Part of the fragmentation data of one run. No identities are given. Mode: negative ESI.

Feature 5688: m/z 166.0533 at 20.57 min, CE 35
65.0133 2
67.0289 2
79.9561 44
80.9640 3
81.0447 4
82.0400 6
83.0239 2
97.0395 7
109.0396 3
123.0555 3
124.0506 12
125.0345 3
139.0503 3
166.0536 100

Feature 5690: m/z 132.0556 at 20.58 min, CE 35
50.0024 3
58.0286 3
64.0180 5
65.0134 14
67.0290 58
77.0133 4
81.0446 20
90.0336 3
91.0290 100
93.0000 3
105.0446 32
106.0398 3
132.0557 87

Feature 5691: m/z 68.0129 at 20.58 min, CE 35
50.0024 37
65.9973 3
68.0130 100

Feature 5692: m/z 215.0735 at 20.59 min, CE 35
65.9570 10
66.9648 21
93.0526 4
138.0385 3
142.9962 4
143.9997 5
144.0081 5
147.0999 8
148.9609 20
149.1155 13
174.9404 4
188.9536 2
192.9512 3
215.0737 100

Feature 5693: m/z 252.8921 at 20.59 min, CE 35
64.0034 3
65.9696 2
74.9927 11
90.9702 8
156.9426 5
166.9233 4
203.8156 2
216.9232 6
219.9061 37
226.0733 3
226.9095 3
232.8957 100
239.9026 5
252.8920 13

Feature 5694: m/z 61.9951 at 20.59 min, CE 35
60.9919 1
61.9872 100
61.9952 44

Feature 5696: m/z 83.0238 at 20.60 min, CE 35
65.0133 2
65.9973 1
68.0004 1
83.0239 100

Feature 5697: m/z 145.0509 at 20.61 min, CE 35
64.0180 4
65.0133 6
74.0421 2
77.0132 10
91.0289 2
104.0243 4
105.0321 4
118.0399 100
130.0273 2
145.0509 48

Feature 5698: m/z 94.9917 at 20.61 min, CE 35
58.9707 2
76.9688 64
94.9918 100

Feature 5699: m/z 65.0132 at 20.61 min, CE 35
64.0055 2
64.9691 1
65.0133 100

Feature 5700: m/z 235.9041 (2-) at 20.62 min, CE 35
56.9946 5
61.9872 7
90.9701 11
156.9423 100
200.9323 14
235.9043 34
253.9435 4
262.9076 15
288.8871 15
306.8973 27
350.8875 7
362.8548 5
388.8348 7
445.8295 15

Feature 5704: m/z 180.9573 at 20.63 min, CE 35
74.9926 100
82.0398 3
140.9646 47
158.9753 16
180.9571 5

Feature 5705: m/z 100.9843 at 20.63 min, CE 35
56.9946 94
57.0333 19
58.0286 100
59.0126 14
60.9919 38
62.8858 12
74.9925 24

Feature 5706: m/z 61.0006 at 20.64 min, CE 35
60.9919 100

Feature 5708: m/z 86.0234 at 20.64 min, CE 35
53.9941 3
69.4865 3
80.1918 4
86.0236 100

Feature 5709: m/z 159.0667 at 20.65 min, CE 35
65.0133 59
74.9926 35
78.9177 80
78.9578 25
90.9701 31
91.0290 15
92.9661 18
106.0399 100
118.0400 28
118.9409 54
119.0478 17
132.0557 57
136.9514 13
159.0667 71

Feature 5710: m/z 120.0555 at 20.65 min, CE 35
61.9871 1
63.9715 1
63.9879 1
65.0133 5
65.9973 2
79.0289 4
92.0239 1
93.0082 2
93.0445 1
94.9918 23
96.0303 1
102.9218 1
105.0320 2
120.0556 100

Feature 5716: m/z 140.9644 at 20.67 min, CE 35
62.0207 2
63.9612 11
74.9926 100
97.0397 2
99.0551 6
114.0085 6

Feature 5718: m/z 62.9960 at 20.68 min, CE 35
62.9961 100

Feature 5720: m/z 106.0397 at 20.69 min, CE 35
64.0181 12
65.0133 15
79.0288 1
80.9007 1
102.9221 1
106.0399 100

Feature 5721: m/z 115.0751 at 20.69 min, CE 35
59.0126 6
64.0181 6
66.8868 5
71.0127 9
71.0490 17
73.0396 31
74.9926 20
75.8772 4
82.9594 5
85.0997 4
89.0133 7
97.0287 5
97.9303 5
115.0753 100

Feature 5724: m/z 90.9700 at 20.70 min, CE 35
50.0024 8
59.0820 1
59.9661 1
62.9526 1
64.0180 1
64.9876 1
74.9895 12
90.9701 100

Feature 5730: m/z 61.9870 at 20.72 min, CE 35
60.9919 1
61.9871 100
61.9952 46

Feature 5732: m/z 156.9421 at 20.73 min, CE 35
90.9701 100
93.0527 10
130.0400 5
156.9426 5

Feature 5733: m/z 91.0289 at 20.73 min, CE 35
50.0024 24
59.9660 4
64.0181 5
74.9896 29
80.0654 2
91.0289 100

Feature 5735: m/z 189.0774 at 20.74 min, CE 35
56.9946 23
65.0134 7
74.9926 16
82.0399 4
90.9702 7
106.0398 11
120.0558 5
147.0665 11
148.0507 9
148.9609 100
149.9617 4
162.0665 5
174.9403 8
189.0778 8

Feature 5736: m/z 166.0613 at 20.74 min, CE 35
65.0133 4
79.9561 100
80.9639 10
81.0446 10
82.0400 13
83.0238 4
90.0086 5
90.9703 5
97.0395 16
109.0395 7
123.0551 6
124.0505 15
125.0345 7
139.0504 7

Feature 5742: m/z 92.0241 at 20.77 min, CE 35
50.0024 6
65.0133 100
92.0241 64

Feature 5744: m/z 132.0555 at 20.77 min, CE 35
50.0024 4
64.0181 7
65.0133 18
67.0289 71
77.0132 3
81.0446 20
89.0131 2
90.0166 2
90.0336 4
91.0289 100
93.0001 3
105.0446 28
106.0397 2
132.0557 95

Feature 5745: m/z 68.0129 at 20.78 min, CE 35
50.0024 36
65.9973 3
68.0130 100

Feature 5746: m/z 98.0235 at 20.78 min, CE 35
66.0085 3
66.9263 2
70.0286 4
80.0243 2
98.0235 100

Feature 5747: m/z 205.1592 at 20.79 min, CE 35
56.9946 7
59.9841 1
72.9684 1
82.0399 1
90.9701 1
119.0239 1
136.0508 1
138.9135 1
148.9605 1
163.0618 1
164.9385 4
190.9186 2
205.1593 100

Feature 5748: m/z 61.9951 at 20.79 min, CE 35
60.9919 1
61.9872 100
61.9952 43

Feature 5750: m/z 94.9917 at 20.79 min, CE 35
58.9707 2
76.9688 66
94.9918 100

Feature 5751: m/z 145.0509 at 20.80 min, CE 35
63.0513 2
64.0181 5
65.0134 6
66.8926 3
76.0015 2
76.0201 2
77.0133 10
97.1123 3
104.0242 5
105.0320 4
105.0446 3
118.0399 100
130.0276 3
145.0509 42

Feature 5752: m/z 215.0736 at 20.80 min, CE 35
65.9570 11
66.9648 22
92.0493 3
93.0527 3
138.0387 3
142.9964 3
143.9998 5
144.0081 5
147.0998 8
148.9609 18
149.1155 14
174.9404 4
192.9507 3
215.0736 100

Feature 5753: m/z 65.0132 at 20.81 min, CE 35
64.0055 2
65.0133 100

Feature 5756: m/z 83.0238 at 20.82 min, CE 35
65.0133 2
65.9974 1
83.0238 100

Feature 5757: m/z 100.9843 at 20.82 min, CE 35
56.9945 100
57.0334 19
58.0286 96
60.9784 15
60.9919 62
74.9926 30
75.9948 15
84.9502 16
97.8724 15

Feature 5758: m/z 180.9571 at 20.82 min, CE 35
74.9926 100
82.0399 2
140.9646 45
158.9752 16
180.9572 5

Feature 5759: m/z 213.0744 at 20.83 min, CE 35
63.9612 9
64.9690 21
65.9684 1
92.0493 3
93.0527 4
136.0428 2
137.0464 2
141.0006 4
142.0041 5
147.0999 7
148.1122 1
149.1155 12
157.0153 2
213.0780 100

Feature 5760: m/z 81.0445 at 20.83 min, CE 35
62.0158 1
64.0181 5
65.0133 16
78.8953 1
81.0446 100

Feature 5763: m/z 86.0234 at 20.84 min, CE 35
51.0749 3
53.3182 3
54.1937 3
61.7399 4
63.3384 4
65.3272 5
66.8449 4
69.5738 4
75.6743 4
75.9794 4
86.0235 100

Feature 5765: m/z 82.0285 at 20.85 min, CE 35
64.0180 6
65.9973 6
66.0085 5
66.0167 1
82.0286 100

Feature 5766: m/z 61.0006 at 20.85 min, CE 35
60.9919 100

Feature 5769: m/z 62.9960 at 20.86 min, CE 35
62.9962 100

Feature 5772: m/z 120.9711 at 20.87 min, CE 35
65.0133 4
65.9974 3
93.0334 3
94.0286 2
94.9918 100
120.9712 32

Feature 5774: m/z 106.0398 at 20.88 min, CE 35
64.0180 11
65.0133 17
79.0289 1
102.9220 1
106.0399 100

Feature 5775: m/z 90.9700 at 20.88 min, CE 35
50.0024 9
56.9511 1
59.9660 1
64.0055 1
64.0180 2
65.0133 1
69.8832 1
69.9516 1
74.9895 14
75.9611 1
76.8872 1
90.9701 100

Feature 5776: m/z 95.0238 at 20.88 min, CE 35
58.9707 3
68.0129 3
76.9688 100
95.0238 3

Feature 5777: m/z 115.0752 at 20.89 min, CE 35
51.0377 4
51.9737 4
63.9550 4
71.0126 7
71.0490 15
73.0395 30
74.9926 20
89.0133 10
97.1296 4
115.0753 100

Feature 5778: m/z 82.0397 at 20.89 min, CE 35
55.0178 3
58.0904 2
58.9724 2
61.9450 1
64.0181 11
65.9973 17
66.0086 9
75.8814 1
75.8844 1
76.0891 1
82.0398 100

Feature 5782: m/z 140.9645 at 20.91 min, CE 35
63.9612 14
74.9926 100
82.8853 2
99.0552 7
114.0085 2

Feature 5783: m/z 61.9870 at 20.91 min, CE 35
60.9919 1
61.9872 100
61.9952 46

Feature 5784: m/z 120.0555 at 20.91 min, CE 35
61.9872 1
65.0133 5
65.9972 1
73.0728 1
77.0131 1
78.0337 1
79.0290 4
90.0085 1
92.0241 1
93.0081 2
93.0445 1
94.9918 23
105.0320 2
120.0556 100

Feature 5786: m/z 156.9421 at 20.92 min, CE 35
90.9701 100
93.0527 10
130.0400 5
156.9427 5

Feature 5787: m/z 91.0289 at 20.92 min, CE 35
50.0024 22
59.9661 3
64.0054 3
64.0180 4
65.0133 2
70.1018 3
74.9895 36
91.0289 100

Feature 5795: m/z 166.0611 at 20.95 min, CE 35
65.0133 5
65.9973 4
67.0289 4
79.9561 100
80.9639 6
81.0446 7
82.0399 8
83.0238 3
97.0396 12
109.0396 8
123.0662 3
124.0506 18
125.0346 4
139.0504 6

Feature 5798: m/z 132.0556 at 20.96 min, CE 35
50.0024 2
64.0180 6
65.0133 14
67.0290 61
77.0132 2
81.0446 18
90.0336 3
91.0290 100
93.0001 3
105.0446 29
106.0399 3
132.0557 80

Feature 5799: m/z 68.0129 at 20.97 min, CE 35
50.0024 36
65.9973 3
68.0130 100

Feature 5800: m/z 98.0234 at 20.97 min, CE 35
62.9675 2
63.9556 2
70.0287 2
76.9277 1
98.0236 100

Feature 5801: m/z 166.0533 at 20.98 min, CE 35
65.0133 3
67.0289 3
79.9562 49
80.9640 5
81.0446 5
82.0398 4
83.0239 2
97.0396 6
109.0396 3
123.0553 2
124.0506 14
125.0348 2
139.0505 4
166.0537 100

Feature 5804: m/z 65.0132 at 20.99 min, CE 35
64.0055 2
65.0133 100

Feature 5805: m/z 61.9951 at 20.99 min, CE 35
60.9919 1
61.9872 100
61.9952 46

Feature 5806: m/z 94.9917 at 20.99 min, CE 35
58.9707 2
76.9688 64
94.9918 100

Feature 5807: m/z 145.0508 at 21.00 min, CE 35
64.0181 4
65.0116 3
65.0134 9
72.9212 4
72.9438 3
77.0134 13
86.0229 3
87.0159 3
90.0088 3
105.0321 4
118.0400 100
122.9116 3
145.0510 47

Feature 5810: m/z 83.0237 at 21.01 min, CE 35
65.0133 2
65.9973 1
68.0002 1
83.0238 100

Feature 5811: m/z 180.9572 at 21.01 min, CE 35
74.9926 100
75.9934 2
140.9645 47
158.9753 20
180.9571 4

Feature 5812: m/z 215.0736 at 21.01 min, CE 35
65.9570 11
66.9648 22
92.0493 2
93.0526 4
142.9964 4
143.9998 5
144.0081 5
147.0999 9
148.9609 18
149.1155 12
159.0106 2
174.9403 5
192.9510 3
215.0737 100

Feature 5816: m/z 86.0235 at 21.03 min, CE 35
55.4697 4
55.7782 4
56.7109 4
64.1186 4
69.6319 5
69.6551 4
69.6643 4
72.7271 5
79.5076 5
79.5553 4
86.0235 100

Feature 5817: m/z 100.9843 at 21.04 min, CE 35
56.9946 95
57.0333 16
58.0286 100
60.9919 48
63.9597 16
74.9926 35
75.8877 15
88.9288 13
95.0429 14

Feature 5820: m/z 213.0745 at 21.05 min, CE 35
63.9612 10
64.9690 21
92.0493 3
93.0527 3
136.0428 3
137.0462 2
141.0005 4
142.0042 4
147.0999 7
148.1123 2
149.1155 11
156.0116 2
157.0153 3
213.0780 100

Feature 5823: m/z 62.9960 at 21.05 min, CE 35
60.9919 1
62.9961 100

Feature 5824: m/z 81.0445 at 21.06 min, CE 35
63.8986 1
64.0181 3
65.0133 17
75.9863 1
76.1080 1
78.9578 1
81.0446 100

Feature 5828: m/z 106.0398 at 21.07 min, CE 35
64.0181 11
65.0133 15
79.0289 1
102.9222 1
106.0399 100

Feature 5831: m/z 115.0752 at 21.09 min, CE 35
65.0132 4
68.8890 4
71.0127 6
71.0490 13
73.0395 28
74.9926 19
89.0132 7
97.9302 5
115.0753 100

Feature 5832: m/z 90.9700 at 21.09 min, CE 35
50.0024 7
59.9660 1
64.0180 2
74.9896 13
90.9701 100

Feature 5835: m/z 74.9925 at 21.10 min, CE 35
59.9227 1
59.9661 5
72.9919 3
74.9926 100

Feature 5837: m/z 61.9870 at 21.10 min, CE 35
60.9919 1
61.9872 100
61.9952 45

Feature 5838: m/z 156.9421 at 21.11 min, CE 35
90.9701 100
92.0493 2
93.0527 11
130.0400 6
156.9427 6

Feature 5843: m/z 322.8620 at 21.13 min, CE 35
190.9183 3
222.1147 5
230.9107 5
256.8904 100
270.9040 7
296.8828 70
300.8801 5
309.8923 2
322.8624 61

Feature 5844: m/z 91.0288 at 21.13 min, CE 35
50.0024 23
64.0180 4
65.0132 3
74.9895 26
75.9610 1
91.0289 100

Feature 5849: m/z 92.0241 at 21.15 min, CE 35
50.0024 6
65.0133 100
92.0242 61

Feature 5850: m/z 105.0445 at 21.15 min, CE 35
59.0459 1
64.0181 27
65.0133 7
78.0337 2
79.9701 1
102.9222 1
105.0447 100

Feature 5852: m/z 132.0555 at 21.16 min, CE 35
50.0024 4
58.0286 3
64.0180 6
65.0133 14
67.0290 64
77.0132 3
81.0446 16
90.0165 2
90.0336 3
91.0290 100
93.0002 3
105.0446 30
132.0557 96

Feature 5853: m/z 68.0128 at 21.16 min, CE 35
50.0024 35
65.9973 3
68.0129 100

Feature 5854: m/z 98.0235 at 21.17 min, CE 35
58.0092 1
66.0085 4
68.0130 2
70.0287 3
75.9813 2
80.0241 3
98.0235 100

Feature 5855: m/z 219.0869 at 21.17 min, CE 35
66.8932 93
81.0447 85
150.0665 98
219.0879 100

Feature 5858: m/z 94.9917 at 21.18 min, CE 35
58.9707 2
68.0129 1
76.9688 66
94.9918 100

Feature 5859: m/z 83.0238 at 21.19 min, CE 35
56.0004 1
65.0133 2
68.0003 1
83.0238 100

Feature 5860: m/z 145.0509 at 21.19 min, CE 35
64.0182 4
65.0133 7
77.0133 11
92.0242 2
100.9247 2
104.0242 5
118.0400 100
119.0239 4
145.0511 44

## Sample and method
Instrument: Q Exactive
Time: 24 hours
Treatment: 13C7,15N-labelled homarine
Method: HILIC negative mode DDA
Latitude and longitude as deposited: 48.15 N, 123.01 W
Dose: 90 nM
Setting: Puget Sound seawater, 8 m depth, summer
Material: marine particulate matter on filter
Study: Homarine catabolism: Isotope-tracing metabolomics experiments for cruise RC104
